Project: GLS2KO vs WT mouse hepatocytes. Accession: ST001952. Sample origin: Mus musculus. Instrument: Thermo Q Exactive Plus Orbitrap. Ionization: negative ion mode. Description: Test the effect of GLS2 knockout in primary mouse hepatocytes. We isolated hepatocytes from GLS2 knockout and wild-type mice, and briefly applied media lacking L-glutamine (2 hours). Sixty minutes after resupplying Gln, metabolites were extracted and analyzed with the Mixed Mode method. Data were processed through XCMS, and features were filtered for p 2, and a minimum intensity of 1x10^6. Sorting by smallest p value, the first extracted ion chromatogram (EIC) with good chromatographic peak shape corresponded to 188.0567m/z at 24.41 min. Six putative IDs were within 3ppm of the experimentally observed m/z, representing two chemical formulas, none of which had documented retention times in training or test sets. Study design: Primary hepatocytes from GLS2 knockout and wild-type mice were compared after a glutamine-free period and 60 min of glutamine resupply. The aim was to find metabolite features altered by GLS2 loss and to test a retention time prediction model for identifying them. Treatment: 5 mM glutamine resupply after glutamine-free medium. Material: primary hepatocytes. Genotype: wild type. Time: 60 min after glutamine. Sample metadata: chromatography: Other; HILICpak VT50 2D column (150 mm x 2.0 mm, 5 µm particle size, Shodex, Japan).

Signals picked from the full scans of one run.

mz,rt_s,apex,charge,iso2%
127.6026,315,5.0e4,-,-
125.0181,315,4.7e4,-,-
323.9718,315,4.5e4,-,-
126.8854,316,9.9e4,-,-
175.0806,316,4.3e4,-,-
119.0351,317,1.0e5,1,10
113.0245,317,9.5e4,-,-
143.0349,317,5.6e4,-,-
184.8637,317,4.5e4,-,-
126.9255,318,8.2e4,-,-
126.9517,318,7.1e4,-,-
76.0121,318,4.7e4,-,-
264.8173,319,9.7e4,-,-
71.0139,319,7.0e4,-,-
242.0802,319,5.1e4,-,-
332.9222,319,7.8e4,-,-
264.9345,320,3.0e5,1,5
348.8963,320,2.0e5,-,-
432.8579,320,1.2e5,1,22
500.8449,320,4.8e4,-,-
366.8684,321,1.2e5,1,-
516.8187,321,1.1e5,-,-
600.7808,321,6.4e4,-,-
112.8629,321,5.2e4,-,-
532.7922,324,2.9e5,-,-
616.7566,324,1.9e5,1,-
214.9192,324,1.9e5,-,-
800.6550,324,1.5e5,-,-
718.6907,324,1.4e5,-,-
700.7190,324,1.2e5,1,45
784.6815,324,8.2e4,1,58
884.6173,324,6.9e4,-,-
868.6435,324,5.5e4,-,-
716.6927,328,2.8e5,1,-
802.6532,328,1.2e5,1,-
534.7901,328,1.0e5,1,-
886.6153,328,8.2e4,1,-
618.7547,328,7.7e4,1,-
465.8089,328,6.8e4,-,-
552.7617,328,6.0e4,-,-
384.8404,328,5.1e4,-,-
300.8787,328,5.1e4,-,-
129.1090,329,1.7e5,-,-
116.0717,332,1.1e5,-,-
158.9701,335,8.4e4,-,-
129.1099,335,6.7e4,-,-
129.1091,337,9.4e4,-,-
121.0296,338,5.9e4,1,-
124.9915,338,5.6e4,-,-
157.0118,338,4.7e4,-,-
83.0251,339,5.3e4,-,-
172.9857,341,1.7e5,1,6
164.0717,341,4.3e4,-,-
187.0015,347,2.9e5,1,1
171.0275,347,1.1e5,1,-
116.0717,349,3.1e5,1,-
127.0510,349,2.1e5,-,-
126.7588,349,1.5e5,-,-
129.1090,349,1.0e5,-,-
127.0520,350,4.4e4,-,-
125.0180,353,1.1e5,-,-
258.0386,353,8.1e4,-,-
126.7594,353,7.0e4,-,-
71.0139,358,2.3e5,1,-
178.0510,360,6.3e4,-,-
96.9601,361,1.3e5,-,-
92.0255,362,1.3e5,-,-
126.8843,362,4.9e4,-,-
126.9249,363,5.4e4,-,-
116.9345,366,9.2e4,-,-
148.0438,366,8.5e4,-,-
240.8771,369,5.3e4,-,-
127.0512,374,3.2e5,-,-
96.9601,374,1.4e5,-,-
126.8847,374,4.7e4,-,-
116.9346,375,1.0e5,-,-
102.0561,376,2.9e5,-,-
215.8377,376,1.6e5,-,-
83.0251,376,1.2e5,-,-
264.8172,376,1.1e5,-,-
316.7394,376,1.1e5,-,-
217.8359,376,6.6e4,-,-
294.7716,376,6.4e4,-,-
160.0615,376,6.3e4,1,-
228.9941,376,6.0e4,-,-
142.0509,376,5.0e4,-,-
224.9031,376,4.4e4,-,-
318.7376,376,6.0e4,-,-
327.9068,377,2.5e5,1,-
126.7593,377,1.3e5,-,-
484.8710,377,1.2e5,-,-
416.8837,377,1.1e5,-,-
242.0647,377,1.0e5,1,-
552.8575,377,9.7e4,-,-
360.7150,377,9.2e4,-,-
142.9962,377,8.9e4,-,-
362.7147,377,8.4e4,-,-
341.9226,377,6.1e4,-,-
262.8798,377,5.8e4,-,-
170.0435,377,4.5e4,-,-
